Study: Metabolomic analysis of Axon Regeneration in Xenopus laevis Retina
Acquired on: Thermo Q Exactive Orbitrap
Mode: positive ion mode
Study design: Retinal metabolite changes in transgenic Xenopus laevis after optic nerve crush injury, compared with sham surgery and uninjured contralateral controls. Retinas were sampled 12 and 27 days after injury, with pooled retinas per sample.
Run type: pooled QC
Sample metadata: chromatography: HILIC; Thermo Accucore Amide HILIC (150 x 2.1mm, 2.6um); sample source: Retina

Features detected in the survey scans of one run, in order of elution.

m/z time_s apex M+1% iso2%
597.339 143 2.4e5 - -
479.095 143 2.4e5 - -
309.226 143 2.3e5 - -
481.261 143 2.3e5 - -
233.078 143 2.3e5 - -
428.336 143 2.3e5 - -
444.308 143 2.3e5 - -
333.151 143 2.3e5 - -
233.174 143 2.3e5 - -
71.082 143 2.2e5 - -
139.050 143 2.2e5 - -
289.141 143 2.2e5 - -
362.247 143 2.2e5 - -
526.431 143 2.2e5 - -
541.261 143 2.2e5 - -
631.300 143 2.1e5 - -
391.193 143 2.1e5 - -
242.247 143 2.1e5 - -
399.250 143 2.1e5 - -
474.291 143 2.1e5 - -
266.196 143 2.1e5 - -
468.389 143 2.0e5 - -
295.078 143 2.0e5 - -
330.227 143 2.0e5 - -
327.250 143 2.0e5 - -
118.086 143 1.9e5 - -
389.177 143 1.9e5 - -
153.138 143 1.9e5 - -
543.248 143 1.9e5 - -
378.357 143 1.9e5 - -
146.980 143 1.9e5 - -
326.217 143 1.9e5 - -
460.276 143 1.8e5 - -
570.457 143 1.8e5 - -
786.475 143 1.8e5 - -
286.310 143 1.8e5 - -
480.289 143 1.8e5 - -
338.166 143 1.8e5 - -
230.248 143 1.8e5 - -
424.363 143 1.7e5 - -
587.274 143 1.7e5 - -
571.300 143 1.7e5 - -
310.222 143 1.7e5 - -
574.910 143 1.7e5 - -
255.156 143 1.7e5 - -
506.324 143 1.7e5 - -
317.049 143 1.6e5 - -
722.504 143 1.6e5 - -
439.221 143 1.6e5 - -
449.348 143 1.6e5 - -
283.175 143 1.5e5 - -
454.373 143 1.5e5 - -
460.253 143 1.5e5 - -
625.391 143 1.5e5 - -
151.096 143 1.5e5 - -
254.196 143 1.5e5 - -
75.094 143 1.4e5 - -
529.271 143 1.4e5 - -
138.091 143 1.4e5 - -
392.213 143 1.4e5 - -
394.323 143 1.4e5 - -
516.389 143 1.4e5 - -
443.334 143 1.3e5 - -
587.116 143 1.3e5 - -
507.328 143 1.3e5 - -
571.121 143 1.3e5 - -
512.415 143 1.3e5 - -
411.161 143 1.2e5 - -
597.131 143 1.2e5 - -
270.242 143 1.2e5 - -
280.190 143 1.2e5 - -
156.138 143 1.2e5 - -
307.078 143 1.2e5 - -
380.213 143 1.1e5 - -
400.182 143 1.1e5 - -
457.276 143 1.1e5 - -
480.352 143 1.1e5 - -
79.990 146 7.8e5 - -
452.321 146 3.2e5 - -
106.046 146 2.0e5 - -
336.243 146 9.3e4 - -
212.986 146 7.9e4 - -
96.058 146 7.7e4 - -
87.701 146 7.3e4 - -
79.042 146 7.0e4 - -
87.701 146 7.0e4 - -
196.154 146 6.9e4 - -
83.053 146 6.7e4 - -
87.703 150 7.8e4 - -
119.085 151 1.2e5 - -
354.409 155 3.0e5 - -
299.350 155 1.7e5 - -
155.154 155 1.3e5 - -
527.274 155 1.3e5 - -
632.494 155 1.2e5 - -
346.310 156 1.4e6 23 -
282.315 156 1.2e6 19 -
353.145 156 1.2e6 30 -
368.424 156 1.1e6 25 -
286.337 156 9.7e5 - -
